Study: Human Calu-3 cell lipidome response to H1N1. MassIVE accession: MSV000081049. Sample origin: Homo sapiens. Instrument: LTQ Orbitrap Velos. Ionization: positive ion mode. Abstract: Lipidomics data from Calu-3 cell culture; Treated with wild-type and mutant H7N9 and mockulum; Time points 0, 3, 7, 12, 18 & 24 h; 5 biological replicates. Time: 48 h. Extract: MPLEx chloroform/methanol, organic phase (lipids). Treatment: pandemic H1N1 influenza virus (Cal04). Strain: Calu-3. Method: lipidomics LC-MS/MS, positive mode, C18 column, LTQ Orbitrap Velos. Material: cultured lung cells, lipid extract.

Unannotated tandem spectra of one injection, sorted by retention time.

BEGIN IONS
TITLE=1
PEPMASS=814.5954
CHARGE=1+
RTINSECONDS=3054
184.1236 42
211.1562 15
269.3082 25
424.4655 4
475.1041 20
478.3495 12
482.5241 32
545.4836 25
553.3875 19
596.5291 30
599.7756 24
601.5575 100
618.5156 29
623.2684 16
629.6333 20
681.5446 12
703.6635 63
706.9565 10
714.0565 19
725.6106 11
726.4747 15
755.4878 55
770.8562 9
796.7247 95
797.6366 25
799.5820 32
END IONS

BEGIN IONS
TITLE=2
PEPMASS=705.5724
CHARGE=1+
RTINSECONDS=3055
184.0708 100
185.0744 25
186.0750 11
END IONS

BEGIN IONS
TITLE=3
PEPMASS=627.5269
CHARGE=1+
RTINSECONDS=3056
91.0531 26
93.0687 16
95.0844 46
97.0636 5
97.0999 16
105.0685 18
107.0843 12
109.0999 26
111.1156 7
117.0686 9
119.0841 28
121.0996 12
123.1153 14
129.0680 4
131.0838 11
133.0993 23
135.1152 6
137.1308 7
143.0838 4
145.0994 9
147.1149 11
149.1298 3
157.0989 5
159.1152 3
161.1302 6
171.1145 6
175.1453 5
185.1306 3
203.1765 23
267.2644 6
269.2237 7
287.2319 4
339.2847 4
341.3005 100
395.3099 9
627.5255 41
END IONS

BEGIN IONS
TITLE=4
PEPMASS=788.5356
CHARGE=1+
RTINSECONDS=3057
183.9679 60
603.5632 100
604.2140 4
605.5605 4
647.6352 54
729.6306 4
770.7026 23
END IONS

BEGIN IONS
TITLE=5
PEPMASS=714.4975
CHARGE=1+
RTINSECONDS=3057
93.0687 9
95.0844 29
97.1000 9
107.0842 8
109.0998 17
111.1154 4
121.0996 20
123.1152 14
124.9982 4
133.0995 4
135.1150 16
137.1306 8
147.1148 3
149.1304 7
161.1302 4
163.1459 5
175.1456 4
184.0707 100
219.2077 6
237.2180 11
263.2334 8
280.2595 4
283.2592 9
306.2751 8
311.2542 6
337.2691 5
573.4798 51
END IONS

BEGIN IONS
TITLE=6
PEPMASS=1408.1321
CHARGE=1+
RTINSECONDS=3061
686.6494 3
703.6421 77
704.6248 100
705.6218 28
717.6416 3
718.6661 4
886.7622 52
887.6974 71
888.6421 27
END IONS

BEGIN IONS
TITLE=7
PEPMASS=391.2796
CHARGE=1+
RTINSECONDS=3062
149.0801 56
185.8656 25
285.2898 100
END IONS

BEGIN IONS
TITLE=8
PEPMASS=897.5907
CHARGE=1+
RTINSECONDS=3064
207.7780 5
282.9703 70
288.3622 11
354.3683 10
389.9460 5
514.2979 5
624.6516 3
627.5640 10
637.7024 100
638.4850 8
781.4377 12
809.2085 7
821.5428 12
837.1954 6
838.6550 22
839.6698 5
840.4829 7
853.4025 5
855.9431 9
879.7762 24
880.7170 7
END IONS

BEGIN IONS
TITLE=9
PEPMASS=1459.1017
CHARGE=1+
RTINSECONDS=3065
703.5956 57
756.6675 90
770.6587 10
939.6223 100
END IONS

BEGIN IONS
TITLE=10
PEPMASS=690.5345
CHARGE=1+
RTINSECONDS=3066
183.9770 100
END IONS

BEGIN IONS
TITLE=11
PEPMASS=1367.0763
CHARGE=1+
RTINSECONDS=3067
664.5551 100
678.6243 9
703.5709 49
717.6371 5
847.5731 80
886.7903 6
END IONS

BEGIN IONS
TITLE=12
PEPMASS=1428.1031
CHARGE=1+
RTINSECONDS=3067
146.9797 7
542.4830 87
666.4737 100
725.5460 28
END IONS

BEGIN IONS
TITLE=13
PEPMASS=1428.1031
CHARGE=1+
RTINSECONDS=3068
542.5237 16
666.5604 31
725.6173 100
END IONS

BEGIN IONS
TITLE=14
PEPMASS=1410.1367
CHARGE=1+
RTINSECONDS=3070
124.9983 5
184.0707 100
185.0743 21
186.0749 11
END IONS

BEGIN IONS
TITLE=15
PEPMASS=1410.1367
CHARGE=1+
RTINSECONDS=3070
703.5514 25
704.5984 69
705.6038 100
706.6069 78
707.6351 19
718.5820 4
886.8359 11
887.6542 36
888.7018 68
889.6655 66
890.6626 33
END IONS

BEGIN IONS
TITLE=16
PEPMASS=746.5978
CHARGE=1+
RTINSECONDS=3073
183.9868 100
332.2065 4
478.2925 12
504.3227 6
531.3804 5
547.3344 5
622.7546 3
647.1465 6
666.5717 4
686.6277 6
703.6017 3
725.8055 4
END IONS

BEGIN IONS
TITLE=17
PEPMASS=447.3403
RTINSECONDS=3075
90.9951 3
94.9503 3
143.9879 3
149.0213 100
149.0438 10
149.8430 3
164.9243 4
167.0292 6
177.8674 4
285.1196 4
343.0110 22
359.0241 7
361.0213 29
370.2258 3
386.0558 3
422.7194 3
END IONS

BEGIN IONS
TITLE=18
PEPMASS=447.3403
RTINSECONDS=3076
175.0137 9
184.1100 100
388.4219 3
391.2482 22
398.2943 10
417.1984 3
429.4282 16
430.3690 8
431.4006 3
END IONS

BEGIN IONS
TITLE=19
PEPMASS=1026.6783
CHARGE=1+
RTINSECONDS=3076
204.7678 4
245.8416 4
256.2614 8
266.2794 6
284.2905 20
302.2970 6
324.9713 4
327.8205 4
420.6942 3
476.7922 4
504.4992 7
510.9143 4
522.5161 100
540.5224 15
553.1627 4
645.6307 4
650.2753 5
682.7831 4
702.6771 4
703.5744 4
711.8420 4
749.5482 3
759.0579 4
847.0910 4
1017.9211 4
END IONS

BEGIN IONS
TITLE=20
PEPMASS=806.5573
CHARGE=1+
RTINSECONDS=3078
183.9669 100
185.0670 13
725.5570 20
747.8536 4
748.6171 9
789.6382 4
END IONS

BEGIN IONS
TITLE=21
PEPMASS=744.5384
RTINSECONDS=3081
184.0333 100
325.3688 7
463.3181 5
480.3148 13
485.3088 9
494.4545 4
510.2563 6
638.5522 13
645.6407 6
681.7878 10
683.5844 11
684.4750 42
685.4062 18
725.7012 19
726.4927 7
END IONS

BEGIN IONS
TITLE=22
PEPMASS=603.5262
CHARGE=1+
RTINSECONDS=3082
91.0531 4
93.0686 12
95.0843 65
97.0635 7
97.1000 30
107.0842 11
109.0998 47
111.0791 3
111.1153 16
119.0840 4
121.0995 29
123.1152 25
125.1309 3
133.0994 6
135.1149 25
137.1306 10
147.1153 4
149.1303 11
151.1462 6
153.1250 3
161.1304 7
163.1456 8
165.1613 4
175.1455 4
177.1611 3
179.1770 3
245.2228 6
247.2381 8
263.2325 3
265.2488 20
267.2647 4
313.2712 4
339.2842 3
341.3005 49
395.3084 5
603.5258 100
END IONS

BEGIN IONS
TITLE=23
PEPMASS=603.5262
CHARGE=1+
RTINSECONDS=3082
245.2858 5
247.2570 7
263.2279 4
265.2084 41
267.2199 4
313.2434 5
319.2871 3
321.3409 10
341.2908 100
529.5336 10
END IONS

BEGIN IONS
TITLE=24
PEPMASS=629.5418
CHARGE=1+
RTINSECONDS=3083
91.0531 11
93.0688 30
95.0844 100
97.0637 7
97.1000 35
105.0686 11
107.0842 28
109.0998 69
111.0793 5
111.1155 13
119.0840 11
121.0996 51
123.1153 30
125.0947 5
131.0837 4
133.0995 13
135.1150 38
137.1308 12
139.1096 4
147.1149 10
149.1304 21
151.1460 8
161.1303 14
163.1459 14
165.1613 6
175.1455 10
177.1613 8
189.1620 5
191.1769 6
247.2387 7
265.2490 15
273.2532 7
291.2642 5
339.2848 47
393.2955 5
629.5414 82
END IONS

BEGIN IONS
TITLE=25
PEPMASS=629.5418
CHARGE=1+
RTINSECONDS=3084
265.2949 4
273.3426 7
291.3553 3
321.3790 3
339.3067 100
341.3404 6
342.3692 8
343.3842 4
345.2115 11
347.3394 6
END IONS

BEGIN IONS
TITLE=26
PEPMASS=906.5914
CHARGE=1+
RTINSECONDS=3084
184.0704 100
261.1072 3
326.9498 6
328.9539 16
388.0258 12
499.5737 4
678.2706 4
708.7635 3
END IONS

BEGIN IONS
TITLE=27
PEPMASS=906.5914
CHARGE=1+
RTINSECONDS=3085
269.1368 11
293.2225 3
329.0817 33
355.1942 17
386.1389 3
388.1767 44
429.0547 5
466.5507 8
473.3554 6
503.1189 5
511.6223 7
521.5082 8
580.9240 6
608.5621 9
626.2498 9
659.4935 6
668.4412 4
706.6498 7
712.6251 3
726.7251 10
763.7596 6
818.4008 15
823.2832 5
846.1382 12
847.9968 81
848.6954 100
862.6489 7
884.5986 8
887.9944 6
888.7063 26
889.8358 6
END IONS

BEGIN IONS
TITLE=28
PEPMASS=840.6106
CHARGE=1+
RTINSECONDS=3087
175.0381 9
184.0195 77
186.8299 5
208.0237 13
214.1184 11
277.1464 5
293.3115 7
353.3439 6
459.3579 13
476.3222 7
509.2978 16
531.2891 21
546.3619 11
550.2527 17
554.6332 12
558.2336 32
577.5487 14
594.4538 11
603.2958 6
647.5659 15
652.6202 16
655.6942 31
656.7327 9
683.5638 7
698.5797 10
699.8289 11
750.4993 19
753.4827 17
766.3500 16
780.8278 29
781.6621 100
782.3743 13
809.5212 8
812.5747 13
822.5311 47
823.5636 80
END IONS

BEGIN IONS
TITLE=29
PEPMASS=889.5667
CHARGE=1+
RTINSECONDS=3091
215.1810 4
268.1088 9
281.0856 8
283.0983 9
352.2618 3
506.4554 8
515.4740 10
537.5570 10
538.2704 8
583.4161 5
591.5959 6
611.6166 6
623.4987 13
629.6089 100
633.6644 12
642.3303 11
647.7316 3
648.5530 7
651.3859 3
669.8212 3
689.4518 16
791.6266 4
805.2205 10
814.4767 6
843.7124 4
853.0912 15
853.7886 12
854.7943 13
871.6697 57
872.6542 34
END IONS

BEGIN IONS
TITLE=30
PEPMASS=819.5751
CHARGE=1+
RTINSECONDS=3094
183.9886 100
198.9528 23
293.2230 17
375.0328 7
422.1959 9
452.4031 5
485.3426 14
515.7848 19
517.5711 8
520.5303 9
521.4315 47
522.1243 6
535.2061 9
605.1516 22
609.3516 15
634.5408 26
635.4899 8
636.3807 9
653.3159 11
690.5896 20
695.8558 9
719.7915 21
738.6353 12
758.3430 17
759.0558 11
760.0519 63
760.7240 16
773.1461 8
775.6345 4
787.8727 6
792.7672 19
801.7769 81
END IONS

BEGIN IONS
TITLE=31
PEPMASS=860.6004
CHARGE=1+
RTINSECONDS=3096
184.1234 24
185.0440 35
207.8833 9
258.0477 35
297.0789 10
347.2720 9
385.2628 16
401.2692 10
518.4360 9
525.6041 11
536.7014 21
580.3561 10
591.4338 16
600.5630 17
603.5370 100
661.3585 7
674.5835 39
675.5729 31
686.8804 13
717.7018 13
718.4457 10
725.8563 11
759.5233 21
762.6364 20
772.6119 19
782.6171 9
786.3706 9
800.4978 50
801.6848 26
810.6107 9
814.5477 17
816.9562 8
824.5403 12
841.6655 12
842.6381 62
843.5527 40
END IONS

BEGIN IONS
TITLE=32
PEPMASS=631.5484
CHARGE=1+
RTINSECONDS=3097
91.0531 14
92.0563 4
93.0687 33
94.0720 13
95.0843 58
96.0877 22
97.0999 19
98.1032 8
105.0686 10
107.0841 29
108.0874 10
109.0998 34
110.1030 15
111.1153 10
112.1185 4
119.0840 10
120.0874 4
121.0996 28
122.1028 13
123.1152 17
124.1185 7
131.0837 7
132.0874 4
133.0993 7
135.1148 12
136.1184 7
137.1304 7
145.0990 6
147.1152 4
149.1300 7
159.1143 4
161.1301 4
162.1333 4
163.1457 18
164.1493 12
631.5480 100
END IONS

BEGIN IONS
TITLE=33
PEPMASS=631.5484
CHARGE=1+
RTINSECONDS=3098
131.1632 10
161.1088 14
162.1489 7
163.1451 21
164.1918 10
176.1344 8
178.0511 9
190.1714 10
203.1494 9
212.0912 7
227.1366 7
263.1455 10
265.3255 11
267.2986 11
268.2256 20
269.2891 8
272.3304 19
273.1859 11
289.3012 17
290.2918 26
291.3576 13
306.3711 8
328.3045 15
329.2683 14
339.2828 20
340.3355 53
341.3701 64
342.3226 11
345.3659 45
346.2806 100
347.3262 46
363.2416 9
557.6343 22
572.3989 8
574.7416 8
614.4479 9
END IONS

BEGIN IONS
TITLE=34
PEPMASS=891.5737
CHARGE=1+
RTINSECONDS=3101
305.1757 10
317.2468 6
364.1815 14
365.3745 7
463.5016 13
592.3754 10
603.6587 7
607.4135 6
624.3309 8
625.5190 5
629.6467 22
630.7469 24
631.7426 100
632.3447 5
635.4300 14
691.6406 20
693.6564 5
705.2081 5
708.7191 8
718.6045 11
738.4255 5
741.0544 8
744.7301 10
749.3569 10
760.5330 7
794.3110 7
809.5939 10
815.6383 5
832.9175 19
833.7715 9
835.5890 5
838.4694 12
856.6573 6
859.4161 13
873.6858 56
874.8060 22
END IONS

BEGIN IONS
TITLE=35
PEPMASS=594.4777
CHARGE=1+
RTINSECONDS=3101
104.1057 100
124.9981 4
184.0706 19
594.4768 32
END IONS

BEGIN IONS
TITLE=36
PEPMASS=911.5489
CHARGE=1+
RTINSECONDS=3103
282.9459 53
629.6088 25
651.5778 100
669.5479 6
END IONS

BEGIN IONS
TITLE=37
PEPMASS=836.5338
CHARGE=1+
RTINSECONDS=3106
184.1338 3
651.6054 100
738.6992 6
749.7106 7
777.6259 12
818.7549 20
END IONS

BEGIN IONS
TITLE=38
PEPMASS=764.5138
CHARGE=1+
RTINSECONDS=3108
91.0532 4
93.0687 5
95.0844 8
105.0685 3
107.0841 4
109.0998 4
119.0839 5
121.0995 5
123.1154 3
133.0992 5
147.1148 3
184.0706 100
185.0742 6
203.1766 6
263.2333 4
330.2756 4
337.2691 34
623.4944 41
666.4509 8
END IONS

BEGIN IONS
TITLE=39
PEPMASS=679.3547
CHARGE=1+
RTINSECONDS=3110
166.0538 4
184.0428 44
253.1590 8
307.2533 5
309.1896 7
311.3204 13
344.0721 16
347.3568 3
361.4110 4
364.3748 6
382.2463 3
424.7148 3
464.2456 13
481.5082 4
539.3955 6
553.7081 9
567.2839 33
583.7624 7
587.8331 13
595.5154 10
605.0101 9
619.6386 16
620.4456 7
623.4770 100
638.4244 4
660.5715 8
661.6548 7
663.3637 9
668.0281 4
END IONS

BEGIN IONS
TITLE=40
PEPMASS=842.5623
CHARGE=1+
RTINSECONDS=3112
184.0450 37
213.1453 11
241.1754 27
321.9670 10
361.1863 16
384.4395 12
437.2796 37
455.3162 24
495.4534 23
512.3138 18
531.3140 16
557.6924 30
562.0854 13
565.5010 22
583.4905 17
610.4835 23
625.2865 47
627.2129 47
655.5779 27
658.5778 37
661.4343 10
713.4199 18
725.5778 15
743.7411 52
754.0514 19
754.8038 14
759.5579 13
769.4120 74
771.4852 15
781.3776 13
783.6895 75
784.5515 96
787.6858 71
813.8733 16
825.5153 100
826.2961 18
END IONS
